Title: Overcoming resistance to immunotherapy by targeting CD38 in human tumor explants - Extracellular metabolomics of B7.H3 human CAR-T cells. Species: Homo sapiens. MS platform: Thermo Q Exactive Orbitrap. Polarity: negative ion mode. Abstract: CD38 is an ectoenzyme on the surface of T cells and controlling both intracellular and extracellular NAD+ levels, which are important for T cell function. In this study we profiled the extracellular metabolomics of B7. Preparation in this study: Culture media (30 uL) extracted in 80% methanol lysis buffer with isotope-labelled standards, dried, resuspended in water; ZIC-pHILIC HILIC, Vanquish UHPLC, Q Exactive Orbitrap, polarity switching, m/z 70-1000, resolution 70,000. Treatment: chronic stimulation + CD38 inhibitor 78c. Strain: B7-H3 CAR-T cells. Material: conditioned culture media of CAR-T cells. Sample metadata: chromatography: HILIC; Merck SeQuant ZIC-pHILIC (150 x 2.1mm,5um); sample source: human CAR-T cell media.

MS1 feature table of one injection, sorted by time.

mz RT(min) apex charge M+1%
482.115 8.26 3.1e5 - -
243.050 8.28 1.2e6 - -
368.124 8.28 1.1e6 - -
348.080 8.28 8.7e5 - -
334.058 8.28 8.4e5 - -
370.061 8.28 8.0e5 - -
200.067 8.28 7.2e5 - -
462.105 8.28 5.9e5 - -
362.986 8.28 5.8e5 - -
389.073 8.28 4.2e5 - -
230.066 8.28 3.8e5 - -
320.062 8.28 3.5e5 - -
333.062 8.28 3.4e5 - -
132.030 8.28 3.3e5 - -
394.062 8.28 2.7e5 - -
158.061 8.28 2.6e5 - -
200.056 8.30 2.7e6 1 9
136.033 8.30 1.1e6 - -
380.100 8.30 1.0e6 - -
345.027 8.30 9.0e5 1 14
165.019 8.30 5.1e5 - -
173.081 8.30 4.5e5 - -
272.077 8.30 4.2e5 - -
163.113 8.30 3.8e5 - -
433.079 8.30 3.0e5 - -
434.111 8.30 2.9e5 - -
457.063 8.30 2.7e5 - -
380.063 8.30 2.6e5 - -
145.014 8.32 2.1e6 - -
95.980 8.32 1.1e6 - -
480.153 8.32 9.4e5 1 29
372.114 8.32 7.7e5 - -
363.074 8.32 6.0e5 - -
454.120 8.32 5.7e5 1 26
166.034 8.32 3.9e5 - -
376.049 8.32 3.3e5 - -
503.112 8.32 2.8e5 - -
451.126 8.34 4.6e5 - -
369.085 8.34 4.3e5 - -
346.117 8.34 4.2e5 - -
179.018 8.34 3.3e5 - -
334.075 8.34 2.8e5 - -
362.077 8.34 2.7e5 - -
370.140 8.36 1.8e6 - -
495.115 8.36 1.5e6 1 22
245.114 8.36 1.4e6 1 11
363.022 8.36 1.0e6 - -
114.031 8.36 9.0e5 - -
258.982 8.36 8.8e5 - -
181.062 8.36 4.8e5 - -
181.080 8.36 4.7e5 - -
494.119 8.36 4.5e5 - -
475.109 8.36 3.2e5 - -
309.099 8.36 3.0e5 - -
291.083 8.36 2.8e5 - -
206.071 8.36 2.7e5 - -
201.040 8.38 1.6e6 - -
381.084 8.38 1.6e6 1 15
207.068 8.38 1.1e6 - -
260.980 8.38 1.0e6 - -
271.959 8.38 8.2e5 - -
163.061 8.38 8.1e5 - -
350.089 8.38 8.1e5 - -
269.961 8.38 8.1e5 - -
117.036 8.38 6.8e5 - -
345.103 8.38 5.8e5 - -
372.012 8.38 5.6e5 - -
391.116 8.38 3.7e5 - -
380.088 8.38 3.4e5 - -
97.004 8.38 2.9e5 - -
167.082 8.38 2.7e5 - -
227.114 8.40 2.9e6 1 10
133.014 8.40 2.4e6 1 6
294.082 8.40 8.7e5 - -
370.014 8.40 4.8e5 - -
247.994 8.40 4.5e5 - -
366.969 8.40 4.2e5 - -
364.971 8.40 3.9e5 - -
268.929 8.40 3.8e5 - -
270.945 8.42 2.7e6 1 8
140.919 8.42 7.5e5 - -
280.977 8.42 5.6e5 - -
282.975 8.42 5.4e5 - -
290.990 8.42 4.8e5 - -
224.940 8.42 3.9e5 - -
345.074 8.42 3.2e5 - -
304.680 8.42 2.9e5 - -
252.883 8.42 2.8e5 - -
284.048 8.44 1.1e6 - -
142.917 8.44 8.8e5 - -
260.943 8.44 7.9e5 - -
258.945 8.44 7.8e5 - -
128.983 8.44 4.9e5 - -
226.938 8.44 4.8e5 - -
239.030 8.44 4.4e5 - -
288.992 8.44 4.4e5 - -
222.764 8.44 4.3e5 - -
365.083 8.44 3.4e5 - -
248.945 8.44 3.2e5 - -
224.762 8.44 3.2e5 - -
254.881 8.44 3.0e5 - -
373.069 8.44 2.9e5 - -
212.056 8.46 2.4e6 - -
354.108 8.46 2.1e6 - -
245.043 8.46 1.6e6 - -
242.950 8.46 6.2e5 - -
178.815 8.46 5.1e5 - -
144.030 8.46 4.8e5 - -
353.036 8.46 2.8e5 - -
306.678 8.46 2.6e5 - -
429.067 8.48 6.5e5 - -
208.985 8.48 3.2e5 - -
208.934 8.48 3.1e5 - -
135.894 8.48 3.0e5 - -
302.682 8.48 2.9e5 - -
195.810 8.49 2.5e6 - -
75.008 8.49 2.1e6 - -
199.805 8.49 1.6e6 - -
135.024 8.49 1.5e6 - -
331.053 8.49 8.5e5 - -
172.072 8.49 7.7e5 - -
163.017 8.49 7.2e5 - -
164.836 8.49 5.1e5 - -
201.802 8.49 4.7e5 - -
316.980 8.49 4.6e5 - -
334.991 8.49 4.6e5 - -
134.894 8.51 2.8e6 - -
214.956 8.51 2.1e6 - -
216.953 8.51 1.9e6 - -
162.839 8.51 1.5e6 - -
245.125 8.51 1.2e6 - -
321.044 8.51 8.9e5 - -
238.007 8.51 8.9e5 - -
136.891 8.51 8.8e5 - -
135.071 8.51 7.9e5 - -
244.966 8.51 7.6e5 - -
246.964 8.51 6.8e5 - -
343.033 8.51 6.8e5 - -
244.948 8.51 5.4e5 - -
134.865 8.51 4.5e5 - -
269.013 8.53 2.1e6 - -
266.998 8.53 1.3e6 - -
351.054 8.53 1.0e6 - -
243.070 8.53 5.7e5 - -
371.028 8.53 5.4e5 - -
105.008 8.53 5.4e5 - -
194.985 8.53 5.2e5 - -
301.077 8.53 5.0e5 - -
264.932 8.53 4.8e5 - -
317.108 8.53 4.1e5 - -
194.996 8.53 3.5e5 - -
224.995 8.53 2.8e5 - -
329.072 8.55 2.8e6 - -
75.008 8.55 2.6e6 - -
271.066 8.55 1.8e6 - -
349.038 8.55 1.7e6 - -
313.022 8.55 1.5e6 - -
192.988 8.55 1.3e6 - -
369.012 8.55 8.1e5 - -
161.026 8.55 7.2e5 - -
304.048 8.55 5.5e5 - -
305.032 8.55 5.3e5 - -
91.028 8.55 5.2e5 - -
331.088 8.55 4.6e5 - -
162.969 8.55 3.9e5 - -
262.061 8.57 2.7e6 - -
341.018 8.57 2.0e6 - -
160.842 8.57 1.7e6 - -
233.047 8.57 1.6e6 - -
165.047 8.57 1.5e6 - -
277.037 8.57 1.1e6 - -
233.077 8.57 6.6e5 - -
101.004 8.57 5.9e5 - -
325.058 8.57 5.3e5 - -
231.031 8.57 5.0e5 - -
383.026 8.57 4.4e5 - -
249.042 8.57 3.6e5 - -
293.068 8.59 2.1e6 - -
220.983 8.59 1.6e6 - -
203.036 8.59 1.3e6 - -
185.009 8.59 9.9e5 - -
386.089 8.59 9.9e5 - -
419.066 8.59 8.0e5 - -
247.026 8.59 7.9e5 - -
317.031 8.59 7.6e5 - -
222.980 8.59 6.6e5 - -
135.012 8.59 6.0e5 - -
199.024 8.59 4.4e5 - -
76.763 8.59 4.4e5 - -
276.041 8.59 3.7e5 - -
74.962 8.59 2.6e5 - -
315.093 8.61 2.1e6 - -
104.007 8.61 1.8e6 - -
447.061 8.61 1.6e6 - -
414.084 8.61 9.0e5 - -
449.074 8.61 8.9e5 - -
503.141 8.61 8.2e5 - -
467.101 8.61 8.1e5 - -
477.068 8.61 8.0e5 - -
355.051 8.61 7.0e5 - -
